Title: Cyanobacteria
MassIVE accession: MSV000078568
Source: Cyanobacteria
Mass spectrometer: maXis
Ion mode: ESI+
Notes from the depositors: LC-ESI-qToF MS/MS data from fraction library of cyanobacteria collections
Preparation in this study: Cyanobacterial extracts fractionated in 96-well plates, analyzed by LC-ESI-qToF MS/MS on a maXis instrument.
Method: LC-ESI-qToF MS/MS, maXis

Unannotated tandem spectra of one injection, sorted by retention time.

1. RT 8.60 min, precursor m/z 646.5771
**HIGH (33-100%)** 628.377 390.142 150.090 261.065 166.082 183.059 536.349 226.948 376.321
**MID (8-33%)** 630.383 181.038 233.074 241.060 243.077 537.356 128.069 629.379 284.102 337.262 224.084 416.323 130.084 522.344 387.250 299.081 391.153 209.041 148.074

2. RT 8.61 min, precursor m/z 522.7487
**HIGH (33-100%)** 510.414 418.345 452.993 499.212 391.019 395.238 222.087 339.183 150.088 520.307 142.081 358.210 382.311 401.167 478.122 458.337

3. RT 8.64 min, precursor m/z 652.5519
**HIGH (33-100%)** 650.361
**MID (8-33%)** 417.319 418.318 376.319 416.312 392.149 631.367 150.089 632.378
**LOW (0-8%)** 208.107 339.288 246.131 384.669 342.815 243.049 334.278 537.330 249.156 451.304 531.684 226.948 241.909 385.220 531.340 561.805 617.276 649.395 510.832

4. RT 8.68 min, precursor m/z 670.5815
**HIGH (33-100%)** 668.372
**MID (8-33%)** 511.294
**LOW (0-8%)** 416.317 438.288 512.290 265.063

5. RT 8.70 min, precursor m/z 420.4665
**HIGH (33-100%)** 290.208 418.328
**MID (8-33%)** 402.332 291.211 150.083 350.893 249.205 403.342 278.207 289.197 149.022 164.099 180.099 151.095 290.143 264.192 250.208 308.910
**LOW (0-8%)** 231.986 220.164 416.349 374.306 399.690 169.018 206.159 260.196 261.209 375.366

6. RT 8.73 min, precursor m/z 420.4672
**HIGH (33-100%)** 290.207 418.330 402.326
**MID (8-33%)** 289.200 291.211 288.921 377.146 180.097 249.204 350.891 317.241 278.206 364.756 261.199 312.270 351.681 226.960 127.166 384.130 137.084 325.828 408.084 318.682 351.891 366.728 164.104 372.294 153.055

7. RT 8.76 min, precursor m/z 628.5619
**HIGH (33-100%)** 626.358
**MID (8-33%)** 150.089 243.078 183.057 425.917 78.101 201.214 530.742 280.076 517.864
**LOW (0-8%)** 184.058 211.054 405.459 288.925 546.330 179.022 257.089 272.193 499.297 286.122 561.771 260.729 442.862 498.922 593.322 232.022 233.090 386.306

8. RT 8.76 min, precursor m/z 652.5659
**HIGH (33-100%)** 339.282 150.089 416.312 650.357
**MID (8-33%)** 340.287 417.318 151.090 226.952 418.313 341.290 649.350 307.889 310.100 390.381 132.078 547.307
**LOW (0-8%)** 221.106 274.860 380.352 478.743 158.964 262.054 321.303 521.325 151.118 226.124 235.134 227.020

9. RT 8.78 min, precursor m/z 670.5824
**HIGH (33-100%)** 668.367 416.315 150.090 265.058
**MID (8-33%)** 355.224 351.284 541.307 454.272 639.373 437.316 438.291 635.485 324.110 357.144 638.361 155.066 172.074 579.245 577.776 637.413 652.572 153.065 266.065 259.083 281.058 579.647 339.164 410.254

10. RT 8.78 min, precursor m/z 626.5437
**HIGH (33-100%)** 150.091
**MID (8-33%)** 424.894 311.267 192.112 227.960 120.052 243.940 184.088 616.385 154.039 194.087 280.067 288.923 389.259 142.083 160.070 561.450 179.083 241.060 197.074 230.019 466.859 181.046 272.126 360.341 390.247 623.909 183.059

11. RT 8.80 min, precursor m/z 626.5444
**HIGH (33-100%)** 150.087 388.314 288.924 424.895 389.254 280.064 352.891 339.282 298.772 466.205 550.290 183.072 226.951 311.248 350.104
**MID (8-33%)** 390.143 119.051 361.104 512.866 532.421 197.082 624.360 444.777 243.942 388.150 571.301 356.906 599.771

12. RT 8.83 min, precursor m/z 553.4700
**HIGH (33-100%)** 551.320 537.425 226.950 551.288 384.762 465.724 365.211 367.219 235.128 307.075 455.218 195.017 265.046 344.684 345.202 531.750 335.085 294.928 449.170 546.653 551.178 387.249 352.902 420.301 486.859

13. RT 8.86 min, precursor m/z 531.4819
**HIGH (33-100%)** 251.234 407.269 425.280
**MID (8-33%)** 252.235 264.059 178.031 149.127 437.279 163.146 408.271 150.109 80.894 171.104 424.693 336.661 281.089 229.123 107.081 113.065 393.426 221.150 355.963 95.087 97.110 146.024 514.300 280.084 284.837

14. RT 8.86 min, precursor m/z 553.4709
**HIGH (33-100%)** 537.604 329.025 498.690 336.672 491.661 129.966 281.301 291.078 195.014 231.080 489.876 520.497 261.941 289.925 333.114 413.230 263.031 419.867 454.242 143.135 468.102 550.370 550.477

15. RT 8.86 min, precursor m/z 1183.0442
**HIGH (33-100%)** 652.376 653.375
**MID (8-33%)** 654.375

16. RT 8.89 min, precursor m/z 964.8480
**HIGH (33-100%)** 649.365 649.866 650.368
**MID (8-33%)** 650.863 651.364 652.371

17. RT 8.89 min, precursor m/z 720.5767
**HIGH (33-100%)** 652.373 653.377
**MID (8-33%)** 654.373
**LOW (0-8%)** 655.378

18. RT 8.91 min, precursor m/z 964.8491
**HIGH (33-100%)** 649.368 649.867 650.367
**MID (8-33%)** 650.869 651.860 652.367
**LOW (0-8%)** 651.365 654.381 653.373

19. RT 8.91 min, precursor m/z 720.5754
**HIGH (33-100%)** 652.373 653.376
**MID (8-33%)** 654.376

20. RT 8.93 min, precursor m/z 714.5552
**HIGH (33-100%)** 652.373
**MID (8-33%)** 530.275 668.326 417.076 548.287 669.354 399.069 326.244 653.371 462.285 364.147 392.061 529.655 668.834 549.297 292.823 454.055 512.266 647.066 531.273 687.320 151.069 669.322 708.911 416.050 416.310 427.726 653.410

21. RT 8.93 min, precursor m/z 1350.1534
**HIGH (33-100%)** 652.375 653.377
**MID (8-33%)** 720.361 654.380 721.371 630.386
**LOW (0-8%)** 631.401 1281.751 718.369 656.369 719.373 718.315 655.379 1282.777

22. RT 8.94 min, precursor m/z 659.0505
**HIGH (33-100%)** 655.379 656.379
**MID (8-33%)** 657.369 243.075 654.371
**LOW (0-8%)** 655.885 224.084 352.661 303.237 398.098 299.016 150.088 151.094 608.027 172.073 184.039 453.191 621.891 452.191 606.330 450.071 326.064 315.131 305.010 450.204 630.437 255.084 285.106

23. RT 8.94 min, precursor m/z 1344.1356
**HIGH (33-100%)** 652.372 714.344 715.343
**MID (8-33%)** 653.380 630.384 718.352 654.384 716.346
**LOW (0-8%)** 638.885 416.318 714.425 1281.770 720.376 417.087 655.401 668.859 652.129 722.346 714.475 596.665 715.117 594.693 653.475 664.892 651.123 612.398 632.077 652.184

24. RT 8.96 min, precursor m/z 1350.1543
**HIGH (33-100%)** 652.374 653.376
**MID (8-33%)** 721.370 720.356 654.377 715.358 655.380 1281.761
**LOW (0-8%)** 631.402 716.344 714.342 722.365 630.384 717.355 719.448 1283.767 650.782

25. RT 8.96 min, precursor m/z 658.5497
**HIGH (33-100%)** 655.377
**MID (8-33%)** 656.377 654.378
**LOW (0-8%)** 150.092 261.069

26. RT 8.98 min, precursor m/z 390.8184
**HIGH (33-100%)** 334.673
**MID (8-33%)** 335.174 343.680 335.678 344.178 344.679 336.679
**LOW (0-8%)** 389.253 334.793 320.216 107.049 335.042 241.098 107.063 342.670 353.685 333.659 336.089 338.176 214.046 340.817 291.035 339.033 343.762 319.689 333.798 388.257 335.273

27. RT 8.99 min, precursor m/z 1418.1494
**HIGH (33-100%)** 652.375 653.377
**MID (8-33%)** 654.378 1282.782 788.387 630.393 150.090 743.375 1366.811
**LOW (0-8%)** 771.263 1281.766 736.343 1283.765 631.386 416.315 655.385 726.691 782.241 736.305 739.327 790.367 1196.677 1284.722 742.339 783.337 652.504 1415.837 1284.777

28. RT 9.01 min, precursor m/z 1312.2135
**HIGH (33-100%)** 682.441 652.377 683.442
**MID (8-33%)** 653.377 654.379 678.389 630.389 684.443 650.390 685.437 679.389
**LOW (0-8%)** 391.163 339.872 150.100 694.981 659.346 650.354 392.167 438.295 1262.071 633.434 651.326 657.349 608.685 684.298 682.575 687.305 1112.087

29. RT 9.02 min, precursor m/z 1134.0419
**HIGH (33-100%)** 652.375 653.379
**MID (8-33%)** 654.383 651.373
**LOW (0-8%)** 650.357 655.374 508.588 630.393

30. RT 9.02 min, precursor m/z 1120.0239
**HIGH (33-100%)** 652.374 653.378
**MID (8-33%)** 650.358 654.381 630.381 494.569
**LOW (0-8%)** 655.381 495.567 651.362 150.089
